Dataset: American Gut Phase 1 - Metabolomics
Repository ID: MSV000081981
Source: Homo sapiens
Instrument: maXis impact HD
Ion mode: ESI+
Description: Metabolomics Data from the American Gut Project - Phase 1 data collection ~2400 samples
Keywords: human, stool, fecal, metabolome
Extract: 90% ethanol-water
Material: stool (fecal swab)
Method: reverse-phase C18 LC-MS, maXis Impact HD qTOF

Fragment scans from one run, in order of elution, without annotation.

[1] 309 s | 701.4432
111.902 6
133.090 9
145.101 6
167.086 10
187.151 7
199.141 10
201.164 8
211.147 6
221.132 7
241.157 9
241.183 12
255.173 6
325.253 16
326.258 7
335.238 12
353.249 34
354.251 9
371.261 77
372.265 7
389.270 100
390.268 23
401.258 6
406.292 10
411.254 9
459.238 9
518.255 8
698.304 23
699.306 17

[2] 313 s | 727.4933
107.089 13
117.090 16
133.098 22
181.099 13
199.133 14
232.126 18
285.186 78
286.190 26
313.218 18
323.254 27
379.303 46
391.141 16
397.311 100
398.314 32
399.333 18
411.201 33
412.253 19
413.268 20
414.275 33
415.323 31
416.321 18
433.336 43
543.279 14
616.266 14
620.010 17
705.092 21
713.335 23
725.345 17

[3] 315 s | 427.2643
133.108 3
139.079 3
165.090 2
194.824 3
216.063 4
254.247 12
285.242 100
286.245 17
365.211 3
399.170 3
405.163 3
408.255 11
409.246 3
409.346 4
411.295 2
425.207 3
425.245 3

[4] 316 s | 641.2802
123.122 3
129.066 4
143.085 3
159.115 3
199.147 18
200.144 3
201.128 3
259.167 8
279.230 3
283.171 3
313.186 6
345.206 5
346.242 3
399.213 3
459.240 5
461.227 5
519.261 8
520.257 3
521.235 10
579.281 12
580.271 4
581.255 9
582.255 6
583.264 3
638.863 3
639.298 62
639.401 3
641.282 100

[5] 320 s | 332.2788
80.058 4
83.082 4
93.069 4
106.071 3
109.100 3
114.874 3
121.101 5
126.097 4
143.086 4
143.113 3
145.099 3
145.120 4
150.108 13
150.139 4
151.074 4
151.145 4
175.092 3
203.125 3
226.218 100
227.218 19
244.147 4
269.215 4
269.747 5
273.214 3
299.175 4
312.329 4
313.222 4
332.275 19

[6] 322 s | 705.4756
121.102 4
159.117 5
161.132 5
163.148 4
169.101 4
203.179 5
211.152 5
213.166 5
215.176 10
221.154 5
225.162 4
227.139 4
229.159 5
235.170 5
243.211 4
247.170 7
319.246 4
337.251 23
338.257 9
339.269 6
355.262 42
356.266 16
357.278 100
358.282 19
373.274 43
374.280 8
375.286 9
703.417 4

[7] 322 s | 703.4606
95.083 7
135.111 6
147.117 11
159.114 14
171.137 14
183.120 6
193.120 7
195.138 7
211.150 7
213.163 8
229.159 10
241.157 7
243.173 7
247.172 7
248.170 6
261.189 9
313.210 6
319.233 6
337.252 39
338.255 13
339.257 8
355.263 97
356.264 22
357.276 53
358.277 11
373.273 100
374.276 27
375.286 12

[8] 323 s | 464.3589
133.101 4
226.217 100
227.218 20
269.217 3
282.183 4
283.193 2
440.147 4
441.160 2
458.167 3
459.161 3
464.359 29

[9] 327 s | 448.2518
91.052 4
107.085 4
122.025 5
123.120 5
132.012 12
191.081 6
192.035 5
213.165 4
241.152 3
244.152 4
311.223 4
383.159 4
388.238 10
389.241 7
401.172 6
402.248 7
403.118 4
407.018 3
419.180 7
421.135 7
422.131 4
423.167 3
426.142 6
427.168 4
437.187 7
444.168 3
446.241 4
448.250 100

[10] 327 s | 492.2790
81.069 10
89.058 8
104.107 16
119.087 14
133.083 6
133.104 6
134.102 10
149.029 7
159.114 7
161.131 9
175.147 100
176.150 18
184.072 38
189.125 6
233.183 6
235.152 7
269.217 6
353.232 23
355.206 9
375.217 10
383.093 7
415.233 43
416.235 18
421.142 7
437.191 8
444.146 17
489.281 8
490.262 8

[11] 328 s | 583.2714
87.042 7
101.059 6
119.086 3
133.100 5
145.096 3
159.116 4
171.136 18
191.174 3
201.162 9
261.183 5
343.183 5
343.221 3
391.211 3
401.229 6
403.211 6
460.789 3
461.245 8
463.231 12
464.231 3
521.270 18
522.283 5
523.252 19
524.249 3
524.294 4
546.358 7
580.466 3
581.292 93
583.275 100

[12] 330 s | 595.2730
81.069 10
89.059 8
121.100 14
133.090 11
145.100 8
159.119 12
171.134 10
177.107 8
185.027 10
195.122 7
227.206 14
355.193 11
366.316 8
395.244 8
395.271 8
415.201 8
475.224 18
476.230 7
477.301 9
517.367 15
518.376 8
535.242 17
536.253 18
537.297 7
537.328 8
584.338 7
593.308 12
595.275 100

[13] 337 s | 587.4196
89.059 5
133.086 4
199.169 100
200.173 13
569.389 13
570.395 4
587.420 10

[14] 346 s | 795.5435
117.090 4
131.085 4
133.082 4
175.146 3
205.151 3
222.124 3
236.916 3
291.216 4
313.274 10
314.288 7
437.299 3
443.265 3
454.295 24
455.298 9
468.730 3
677.335 3
694.474 4
695.493 4
716.509 3
780.422 3
791.590 4
791.953 5
792.490 4
792.568 4
793.367 4
793.496 11
793.572 3
795.547 100

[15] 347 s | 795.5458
103.037 3
117.091 3
119.088 2
133.082 3
175.133 3
216.064 3
282.280 9
313.274 14
314.277 6
377.238 2
436.288 2
454.295 31
455.303 6
559.327 2
621.343 2
672.919 2
673.381 2
694.492 3
697.523 2
734.178 2
736.425 2
791.579 2
792.565 4
793.473 4
793.516 4
793.588 2
793.980 4
795.547 100

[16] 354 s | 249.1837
115.072 9
125.094 9
137.053 7
138.061 6
175.148 6
180.108 13
192.150 6
193.121 42
194.994 5
249.181 100

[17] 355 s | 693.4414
89.059 11
133.085 7
147.119 6
161.134 5
163.113 5
164.111 5
165.089 6
211.150 6
255.208 4
313.253 9
347.263 5
355.221 5
395.250 4
397.234 5
457.256 6
474.812 4
555.310 5
575.310 7
577.292 8
635.330 14
637.321 7
687.385 5
687.758 6
689.442 14
690.454 21
691.361 8
691.453 15
693.439 100

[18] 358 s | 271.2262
81.067 6
85.099 9
90.089 8
107.083 21
111.118 8
113.095 10
123.113 7
124.118 6
163.142 8
165.129 10
189.106 6
209.190 5
212.203 16
212.236 23
213.147 6
217.195 7
225.219 6
227.202 9
228.200 7
230.247 100
231.248 26
235.212 8
236.212 7
253.139 6
254.247 15
254.269 8
271.228 62

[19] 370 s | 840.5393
89.059 3
133.085 3
177.111 1
227.199 5
228.204 3
639.358 2
836.592 3
837.507 8
837.593 1
838.005 6
838.509 3
840.539 100

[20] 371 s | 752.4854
89.059 3
133.085 5
177.113 3
221.137 2
227.200 3
228.204 2
247.205 2
551.302 3
749.452 6
749.956 5
750.454 3
752.486 100

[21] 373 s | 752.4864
89.059 2
133.086 2
227.200 2
228.206 2
551.303 3
752.487 100

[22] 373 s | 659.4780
89.059 6
133.085 7
177.111 3
227.200 100
228.204 16
641.448 9
642.451 4
659.478 14

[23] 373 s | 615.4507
89.059 5
133.085 7
177.111 3
227.200 100
228.204 15
597.421 16
598.424 6
615.451 16

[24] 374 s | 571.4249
89.059 5
133.086 5
177.111 2
227.200 100
228.203 15
553.396 12
554.398 5
571.425 8

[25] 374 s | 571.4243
89.059 4
133.085 5
177.111 3
227.200 100
228.204 15
553.395 19
554.398 6
571.425 12

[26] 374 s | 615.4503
89.059 4
133.085 5
177.113 3
227.200 100
228.204 16
597.422 10
598.426 4
615.451 12

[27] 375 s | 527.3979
89.059 3
133.085 4
177.112 2
227.200 100
228.203 16
509.369 16
510.372 5
527.399 5

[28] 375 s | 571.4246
89.059 4
133.085 5
177.112 2
227.200 100
228.203 16
553.395 15
554.398 5
571.424 10

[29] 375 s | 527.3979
89.059 4
133.085 3
227.200 100
228.203 16
509.368 13
510.372 4
527.398 4

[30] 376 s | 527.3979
89.059 3
133.085 3
227.200 100
228.204 16
509.368 14
510.372 5
527.396 5

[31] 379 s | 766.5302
85.100 5
87.045 4
89.059 26
117.088 4
121.062 6
131.071 4
133.086 36
134.089 4
135.080 4
145.099 4
147.081 4
165.087 6
177.110 16
209.113 6
219.120 3
227.200 4
247.206 40
255.164 5
291.231 23
309.191 3
335.258 7
685.375 11
749.495 10
750.505 4
763.520 26
764.472 10
764.516 12
766.536 100

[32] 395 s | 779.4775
133.084 3
149.096 1
166.126 2
169.103 2
185.131 2
211.151 2
225.149 2
227.201 13
228.207 5
229.206 2
243.126 2
261.219 2
265.176 2
285.219 2
304.203 2
325.248 2
325.281 4
345.240 2
585.323 2
603.352 3
723.388 5
733.479 2
775.524 8
776.482 6
776.774 2
777.416 4
777.495 6
779.477 100

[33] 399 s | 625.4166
89.059 2
133.085 3
227.200 36
227.924 2
228.205 5
243.935 2
245.936 3
246.920 2
267.938 2
269.937 2
290.929 3
309.946 2
325.275 4
331.953 2
391.976 2
393.974 4
413.974 2
475.993 3
477.991 3
540.004 8
558.017 3
622.029 100
623.031 23

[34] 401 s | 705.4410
87.045 2
88.048 1
89.057 5
117.089 2
133.085 8
144.074 1
177.110 2
184.072 8
221.134 2
227.201 5
228.204 3
229.204 1
291.229 1
343.268 1
377.274 1
432.244 1
505.257 2
646.415 1
649.387 1
690.439 1
701.404 2
702.141 2
702.410 2
702.448 2
702.494 3
703.425 3
703.507 2
705.439 100

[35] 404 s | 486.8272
85.101 2
87.042 2
89.059 20
95.085 5
133.085 13
137.132 2
163.148 2
177.111 4
211.205 4
255.231 100
256.235 18
413.252 7
478.827 2
479.821 2
485.273 12
485.310 8

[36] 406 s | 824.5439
255.232 4
256.236 3
595.333 2
820.592 3
824.544 100

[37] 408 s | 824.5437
255.232 4
256.235 3
595.329 3
820.588 2
821.596 2
824.544 100

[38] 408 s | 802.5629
89.059 6
133.085 8
177.111 4
255.231 100
256.235 18
387.309 3
802.564 7

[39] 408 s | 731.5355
89.059 5
133.085 6
177.112 2
255.232 100
256.235 17
507.278 2
713.504 9
714.509 3
731.536 27

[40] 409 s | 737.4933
735.488 100
737.494 10

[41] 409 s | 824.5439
255.231 5
256.234 3
257.239 2
595.329 3
820.591 3
821.608 1
824.544 100

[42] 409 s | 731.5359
89.059 5
133.085 6
177.112 3
255.231 100
256.235 17
713.505 9
714.510 3
731.535 29

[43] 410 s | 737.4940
735.488 100
737.493 10

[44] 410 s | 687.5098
89.059 5
133.085 6
255.232 100
256.235 18
669.479 13
670.481 5
687.510 27

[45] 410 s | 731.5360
89.059 4
133.085 6
177.111 2
255.232 100
256.235 16
713.507 6
714.510 2
731.537 19

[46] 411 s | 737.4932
735.488 100
737.495 10

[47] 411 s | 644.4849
89.059 4
133.086 5
255.232 100
256.235 18
625.453 10
626.457 4
642.480 38
644.485 3

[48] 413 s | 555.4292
89.059 3
133.085 2
255.232 100
256.235 17
537.400 14
538.404 4
555.427 5

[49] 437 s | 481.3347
85.098 3
87.041 6
89.058 20
124.078 4
131.068 8
133.086 30
134.091 6
153.055 3
155.102 4
166.176 3
168.113 3
174.139 3
177.114 18
221.139 8
239.231 3
243.158 3
277.187 3
283.262 100
284.264 20
285.211 3
313.308 4
328.730 3
332.218 4
382.325 3
424.282 3
432.310 3
460.283 3
479.334 62

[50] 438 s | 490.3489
83.086 2
85.098 3
87.043 2
89.059 7
95.086 2
133.087 4
144.080 3
166.090 3
168.110 2
171.137 6
177.112 5
188.106 5
221.223 2
239.238 3
283.262 100
284.267 22
285.269 3
377.214 2
415.262 3
421.246 2
488.302 2

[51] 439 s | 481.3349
87.043 3
89.058 22
131.070 3
133.085 29
155.099 3
177.113 13
221.137 3
283.262 100
284.266 24
285.266 2
479.332 2
